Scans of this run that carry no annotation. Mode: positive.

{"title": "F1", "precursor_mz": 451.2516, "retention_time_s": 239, "peakList": [[237.1212,100],[238.1252,26],[451.2498,15],[449.2462,8],[295.1953,7],[331.2130,5]]}

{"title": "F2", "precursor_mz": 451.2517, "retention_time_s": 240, "peakList": [[237.1212,100],[238.1229,13],[451.2534,11],[449.2496,7],[435.2693,5],[391.2199,3],[239.1316,3]]}

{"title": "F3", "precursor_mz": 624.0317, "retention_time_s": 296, "peakList": [[622.0286,100],[540.0056,11],[413.9727,8],[393.9694,8],[371.9643,7],[624.0323,7],[477.9880,6],[558.0119,6],[455.9893,5],[395.9687,4],[622.1194,4],[351.9616,4],[331.9530,4],[227.9571,4],[475.9960,4],[247.9368,4],[290.9299,4],[457.9909,3],[329.9568,3],[292.9150,3],[621.9029,3],[245.9339,3]]}

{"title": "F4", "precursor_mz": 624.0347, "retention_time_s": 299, "peakList": [[622.0303,100],[540.0063,13],[477.9892,6],[624.0259,4],[541.0079,3],[475.9937,2],[331.9500,2],[455.9873,2]]}

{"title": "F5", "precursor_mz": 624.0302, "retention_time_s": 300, "peakList": [[622.0286,100],[540.0049,15],[477.9897,13],[455.9901,8],[558.0175,7],[393.9698,7],[624.0308,6],[475.9941,5],[413.9789,5],[415.9728,5],[331.9492,5],[391.9720,4],[541.0099,4],[248.9797,3],[289.9410,3],[309.9576,3],[311.9502,3],[457.9842,3],[353.9586,3],[433.9902,3],[351.9558,3],[332.9429,3]]}

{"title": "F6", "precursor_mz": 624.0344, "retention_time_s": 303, "peakList": [[622.0293,100],[540.0032,13],[558.0142,10],[477.9917,7],[289.9435,7],[475.9973,6],[455.9872,6],[413.9765,5],[331.9559,5],[393.9697,4],[415.9686,4],[291.9408,4],[456.9807,3],[411.9724,3],[309.9501,3],[349.9570,3],[541.0200,3],[265.9512,3],[269.9385,3],[287.9464,3],[351.9601,3],[435.9972,3]]}

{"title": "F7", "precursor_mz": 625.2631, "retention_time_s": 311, "peakList": [[622.0308,100],[623.0302,47],[625.2615,21],[254.9248,9],[289.9461,8],[455.9825,8],[610.2454,7],[558.0209,7],[413.9837,6],[331.9555,5],[339.2093,5],[245.9244,5],[478.9971,5],[540.0085,5],[291.9454,5],[477.9942,5],[393.9646,5],[623.1510,4]]}

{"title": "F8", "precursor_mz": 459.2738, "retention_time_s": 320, "peakList": [[191.1064,100],[135.0795,20],[192.1092,17],[173.0933,15],[323.1643,10],[253.1393,6],[121.1004,6],[174.0983,6],[133.0626,5],[175.1362,4]]}

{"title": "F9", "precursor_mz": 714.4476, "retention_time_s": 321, "peakList": [[714.4480,100],[481.2567,10],[397.2339,10],[711.4923,7],[482.2559,7],[517.2283,6]]}

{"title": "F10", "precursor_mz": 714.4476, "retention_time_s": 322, "peakList": [[714.4477,100],[519.2258,8]]}

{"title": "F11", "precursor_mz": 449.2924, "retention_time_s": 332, "peakList": [[449.2919,100],[337.1630,7],[199.0948,4],[127.0369,3],[171.0638,3],[215.0894,2],[156.0764,2],[111.0419,2],[186.0860,2],[188.0653,1],[243.1196,1],[377.1943,1],[338.1661,1],[155.0680,1],[142.0600,1],[218.0758,1],[135.0806,1],[429.3123,1]]}

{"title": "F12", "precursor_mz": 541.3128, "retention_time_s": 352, "peakList": [[541.3123,100],[539.3471,6],[538.3406,4],[136.0854,3],[255.0984,3]]}

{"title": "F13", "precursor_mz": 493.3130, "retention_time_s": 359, "peakList": [[493.3114,100],[147.0470,10],[232.0910,6],[313.2694,6],[344.1330,4],[149.0627,4],[127.0332,4]]}

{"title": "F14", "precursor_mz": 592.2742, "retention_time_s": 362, "peakList": [[592.2733,100],[589.3129,37],[590.3190,23],[135.0798,9],[155.0647,9],[335.1212,9],[588.7634,7],[361.2369,6],[343.1064,5],[572.3047,5]]}

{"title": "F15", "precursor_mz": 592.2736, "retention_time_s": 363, "peakList": [[592.2734,100],[335.1264,46],[589.3134,23],[590.3110,23],[135.0794,16],[336.1265,15],[588.7446,7]]}

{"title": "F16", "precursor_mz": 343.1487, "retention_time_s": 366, "peakList": [[343.1478,100],[322.1328,4],[341.3474,4],[297.0735,4],[313.1224,4],[331.1453,3],[156.1361,3],[296.2926,2]]}

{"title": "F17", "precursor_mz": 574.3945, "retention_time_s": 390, "peakList": [[309.2066,100],[574.3947,46],[135.0802,46],[173.0961,19],[191.1066,11],[253.1434,9],[310.2092,9],[471.3318,8],[133.0855,7],[107.0504,6],[235.1328,6],[233.1895,5],[277.2160,5],[165.0900,4],[175.1122,4],[359.2092,3],[147.0836,3],[192.1075,3],[472.3321,3],[175.1331,3],[254.1439,3],[209.1141,2]]}

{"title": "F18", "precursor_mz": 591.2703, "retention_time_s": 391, "peakList": [[309.2066,100],[135.0807,78],[173.0959,33],[591.2687,20],[577.3705,16],[191.1074,12],[253.1427,12],[305.1505,10],[310.2055,10],[107.0499,9],[230.1582,9],[175.1133,8],[159.0808,8],[359.1916,7],[589.3108,7],[343.1667,7],[101.0955,6],[389.2094,6],[155.0805,5]]}

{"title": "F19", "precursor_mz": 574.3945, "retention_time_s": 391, "peakList": [[309.2050,100],[574.3939,93],[135.0801,62],[173.0966,24],[571.3183,22],[471.3311,20],[310.2093,15],[175.1101,14],[121.0635,14],[359.2046,11],[277.2156,10],[233.1906,10],[165.0919,9],[147.0801,9],[133.0853,9],[572.3265,8],[253.1426,7],[175.1331,6],[305.1480,6],[473.3365,5],[136.0809,5],[145.0653,5]]}

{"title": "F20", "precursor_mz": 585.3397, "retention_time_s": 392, "peakList": [[585.3401,100],[135.0819,11],[121.0663,6],[136.0846,6],[569.2917,6],[285.1469,5]]}

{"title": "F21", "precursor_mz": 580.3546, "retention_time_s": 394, "peakList": [[580.3516,100],[135.0804,68],[309.2032,58],[310.2115,35],[209.1190,29],[175.1085,23],[373.1750,18],[191.1103,14],[221.1193,13]]}

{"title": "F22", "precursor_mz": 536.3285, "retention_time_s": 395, "peakList": [[536.3254,100],[265.1796,59],[135.0814,41],[161.0979,16],[209.1151,16],[266.1778,13],[423.1943,13],[197.0770,12],[175.1230,9]]}

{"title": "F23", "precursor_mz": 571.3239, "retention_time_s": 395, "peakList": [[571.3242,100],[135.0793,36],[569.2854,36],[107.0492,10],[471.3359,8],[95.0497,8],[325.1737,8],[149.1087,6],[173.1009,6],[568.2698,5],[359.2074,5]]}

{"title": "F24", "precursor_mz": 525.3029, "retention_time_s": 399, "peakList": [[525.3032,100],[227.0896,19],[267.1170,16],[254.0959,11],[321.1992,10],[309.2075,9],[265.1804,8],[478.0563,8],[245.1369,7],[522.3175,6],[135.0886,6],[129.0549,5],[299.2266,5]]}

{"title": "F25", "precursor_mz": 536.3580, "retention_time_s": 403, "peakList": [[209.1177,100],[135.0801,77],[265.1804,31],[221.1159,24],[223.1326,18],[136.0840,17],[210.1202,11],[266.1839,10],[263.1634,9],[445.2589,8],[175.1114,8],[203.1063,6],[173.0965,6],[161.0939,6],[446.2590,5],[107.0502,5],[222.1176,5],[191.1068,5],[149.1014,4],[309.2036,4],[287.1737,3],[147.0768,3]]}

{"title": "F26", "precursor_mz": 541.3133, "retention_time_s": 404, "peakList": [[541.3142,100],[135.0813,3],[209.1111,2],[539.2853,2]]}

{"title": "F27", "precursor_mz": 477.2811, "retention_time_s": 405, "peakList": [[477.2823,100],[225.0969,3]]}

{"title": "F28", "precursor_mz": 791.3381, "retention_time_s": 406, "peakList": [[791.3400,100],[789.3394,92],[678.2562,35],[676.2590,22],[677.2627,18],[665.2472,16],[679.2553,13],[581.1952,10],[368.0593,9],[662.2468,9],[333.1683,6],[664.2408,6],[490.2524,6],[579.1959,6],[220.0934,5],[366.0691,5],[663.2447,5],[184.0730,5]]}

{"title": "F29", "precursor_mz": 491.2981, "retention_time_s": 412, "peakList": [[491.2972,100],[135.0808,14],[265.1790,12],[266.1834,5],[169.0456,4],[379.1704,3],[107.0493,3],[191.1068,2],[285.1228,2],[136.0879,2],[209.1197,2],[241.1064,1],[153.0529,1],[230.0731,1],[257.0993,1],[213.0682,1],[125.0220,1],[198.0866,1],[432.2847,1]]}

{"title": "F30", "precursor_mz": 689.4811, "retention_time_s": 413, "peakList": [[689.4808,100],[392.2560,8],[502.3578,5],[393.2594,4]]}

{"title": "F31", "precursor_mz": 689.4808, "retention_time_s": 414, "peakList": [[689.4799,100],[392.2551,6],[135.0774,6],[502.3548,4],[393.2538,3],[687.4191,3],[686.3726,2]]}

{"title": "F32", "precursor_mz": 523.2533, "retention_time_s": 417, "peakList": [[523.2531,100],[149.0578,5]]}

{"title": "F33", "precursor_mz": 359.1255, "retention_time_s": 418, "peakList": [[359.1246,100],[116.0512,26],[243.0695,7],[210.0895,4],[226.1024,2],[118.0496,2]]}

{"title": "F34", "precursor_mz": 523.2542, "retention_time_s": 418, "peakList": [[523.2540,100],[409.0233,3],[323.1716,3],[269.1135,2],[375.1742,2],[521.3422,2],[189.0981,2],[145.0665,2],[191.1130,2]]}

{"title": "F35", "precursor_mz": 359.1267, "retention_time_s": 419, "peakList": [[359.1258,100],[116.0527,19],[243.0712,4],[272.1121,3],[172.1148,2],[118.0480,1],[150.1244,1],[117.0534,1],[210.0924,1],[261.0805,1],[156.1335,1],[211.0978,1],[273.1164,1],[152.0683,1],[210.1701,1],[137.0819,1]]}

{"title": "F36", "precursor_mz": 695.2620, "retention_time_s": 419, "peakList": [[359.1262,100],[116.0534,29],[360.1285,17],[361.1223,12],[243.0724,5],[172.1157,3]]}

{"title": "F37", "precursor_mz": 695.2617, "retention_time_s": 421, "peakList": [[359.1266,100],[116.0535,26],[360.1284,15],[172.1157,10],[361.1226,10],[243.0725,3]]}

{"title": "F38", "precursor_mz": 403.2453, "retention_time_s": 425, "peakList": [[403.2446,100],[291.1124,4]]}

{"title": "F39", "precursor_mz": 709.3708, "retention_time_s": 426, "peakList": [[709.3698,100],[420.2330,5],[359.1285,5],[135.0799,4],[707.4879,4],[136.0819,3],[371.1237,3],[291.1559,2],[419.2303,2],[594.3395,2],[137.0888,2],[706.4712,2],[700.3328,2],[310.2135,1]]}

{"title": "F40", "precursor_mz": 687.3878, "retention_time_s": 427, "peakList": [[135.0807,100],[419.2214,40],[593.3457,20],[136.0841,14],[420.2222,11],[594.3508,10],[173.0972,8],[107.0489,7],[309.2060,5],[325.1786,5],[421.2269,5],[457.2407,4],[191.1084,3],[327.1925,2],[595.3569,2],[175.1302,2],[235.1325,2],[253.1425,2]]}

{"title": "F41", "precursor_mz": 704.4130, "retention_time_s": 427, "peakList": [[135.0807,100],[419.2211,31],[593.3474,30],[136.0846,13],[173.0959,12],[325.1799,11],[420.2253,10],[687.3880,9],[107.0487,9],[594.3506,7],[309.2035,7],[421.2339,6],[235.1357,5],[371.1155,5],[595.3580,5],[137.0869,5],[310.2083,5],[553.3237,5],[161.0945,4],[175.1325,4],[688.3847,4],[363.1674,3]]}

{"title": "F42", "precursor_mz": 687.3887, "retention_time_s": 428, "peakList": [[135.0808,100],[419.2208,51],[593.3466,18],[420.2243,13],[136.0829,11],[309.2087,9],[173.0963,9],[325.1815,6],[594.3450,6],[191.1073,5],[107.0492,5],[241.1253,4],[267.1386,4],[147.0819,3],[457.2377,3],[253.1444,3],[421.2246,3],[595.3433,3],[108.0504,3],[254.1467,3],[687.3815,2],[242.1268,2]]}

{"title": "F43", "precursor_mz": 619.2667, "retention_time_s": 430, "peakList": [[540.0059,100],[619.2601,95],[477.9906,74],[558.0139,56],[393.9730,45],[455.9869,45],[289.9444,42],[353.9560,32],[241.1265,27],[351.9569,27],[457.9889,27],[332.9434,27],[475.9920,26],[329.9535,25],[371.9626,24],[248.9795,21],[395.9652,20],[291.9409,19],[121.0650,18],[331.9609,17],[416.9630,17],[285.9500,17]]}

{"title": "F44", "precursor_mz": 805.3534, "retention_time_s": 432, "peakList": [[805.3553,100],[803.3549,73],[676.2584,21],[678.2518,21],[690.2726,14],[692.2704,9],[679.2610,8],[677.2612,7],[220.0920,7],[368.0698,6],[366.0674,6],[803.2610,6],[691.2708,5],[490.2513,5],[803.4794,5],[563.1732,4],[785.3718,4],[579.2151,4],[594.2180,3],[689.3012,3],[694.2850,3],[784.3603,3]]}

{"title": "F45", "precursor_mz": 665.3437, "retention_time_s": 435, "peakList": [[665.3441,100],[135.0793,8],[663.4644,6],[107.0512,4]]}

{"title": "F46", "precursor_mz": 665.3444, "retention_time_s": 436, "peakList": [[665.3443,100],[135.0798,12],[125.0951,6],[136.0826,5],[359.1281,5],[663.3008,5]]}

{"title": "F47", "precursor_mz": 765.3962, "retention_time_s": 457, "peakList": [[765.3956,100],[135.0792,6],[374.3071,5],[693.3514,5],[149.0620,5],[708.3582,4],[183.0975,3],[197.1147,3],[763.3878,3],[173.0962,3],[191.1091,3]]}

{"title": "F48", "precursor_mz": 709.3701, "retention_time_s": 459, "peakList": [[709.3695,100],[359.1246,7],[367.2368,5]]}

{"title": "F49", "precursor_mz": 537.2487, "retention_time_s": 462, "peakList": [[537.2496,100],[327.2002,20],[449.1950,15],[149.0594,12],[409.2374,11],[438.2319,10],[509.2585,10],[437.2681,9],[436.2263,9],[191.1060,8],[221.1407,8],[437.2338,8],[448.2254,7],[135.0775,7],[535.2319,6],[435.2161,6],[519.2256,6],[523.4245,6],[507.2328,6],[177.1153,5],[389.1778,5],[482.2610,5]]}

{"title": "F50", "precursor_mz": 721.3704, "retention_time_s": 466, "peakList": [[721.3682,100],[707.4998,9],[191.1116,8],[173.0960,7],[135.0788,7],[283.2003,6],[650.2982,6],[664.3196,5],[551.3200,5]]}

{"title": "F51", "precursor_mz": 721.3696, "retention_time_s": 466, "peakList": [[721.3686,100],[707.4944,33],[198.1189,9],[192.1113,8],[135.0813,7],[649.3162,7],[173.0949,7],[719.4415,7],[174.0983,6],[283.2049,6],[708.5055,6]]}

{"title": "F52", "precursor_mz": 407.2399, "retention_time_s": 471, "peakList": [[407.2390,100],[195.1238,36],[133.0837,13],[196.1270,10],[151.0990,7],[391.3347,5],[177.1156,4]]}

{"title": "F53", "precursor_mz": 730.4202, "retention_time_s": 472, "peakList": [[730.4196,100],[135.0816,12],[149.0598,10],[727.4601,7],[184.0770,5],[269.1178,5],[608.3838,5],[227.0818,4],[161.0957,3],[498.3548,3],[150.0649,3],[231.0639,3],[497.3449,3],[419.2127,3],[728.4498,3]]}

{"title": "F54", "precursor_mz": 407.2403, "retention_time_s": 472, "peakList": [[407.2396,100],[195.1222,60],[391.3409,7],[196.1273,5],[197.1277,5]]}

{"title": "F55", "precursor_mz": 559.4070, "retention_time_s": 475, "peakList": [[559.4081,100],[527.3817,15],[529.3923,12],[222.1092,9],[263.1358,6],[497.3693,5],[530.3986,5],[223.1177,5],[152.0694,4],[528.3885,3],[136.0697,3],[164.0349,3],[157.0695,3]]}

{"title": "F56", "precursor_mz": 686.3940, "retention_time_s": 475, "peakList": [[686.3961,100],[683.4301,7],[383.2195,6],[682.4491,6],[684.7864,5],[315.1827,4],[231.0594,4],[149.0606,3],[105.0328,2]]}

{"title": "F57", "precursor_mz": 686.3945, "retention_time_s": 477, "peakList": [[686.3939,100],[683.4507,5],[259.0961,4],[347.1394,4],[383.2203,4],[374.3102,3],[149.0600,3],[150.0717,3],[683.2469,3],[683.6476,2],[614.3036,2],[684.4485,2],[275.0843,2],[105.0717,2],[573.2633,2],[363.1469,2]]}

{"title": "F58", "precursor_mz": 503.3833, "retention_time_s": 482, "peakList": [[390.3010,100],[391.3035,21],[233.2273,18],[107.0855,7],[392.3056,4],[234.2300,4],[362.3058,2]]}

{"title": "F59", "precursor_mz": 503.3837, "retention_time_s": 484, "peakList": [[390.3011,100],[391.3043,22],[233.2262,19],[107.0858,7],[234.2296,4],[392.3063,3],[362.3045,3],[135.1161,3],[121.1014,2]]}

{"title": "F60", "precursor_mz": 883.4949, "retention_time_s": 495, "peakList": [[883.4938,100],[135.0811,3],[862.5233,2]]}

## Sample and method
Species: Cyanobacteria
MS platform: maXis
Title: Cyanobacteria Plate 32 33 34
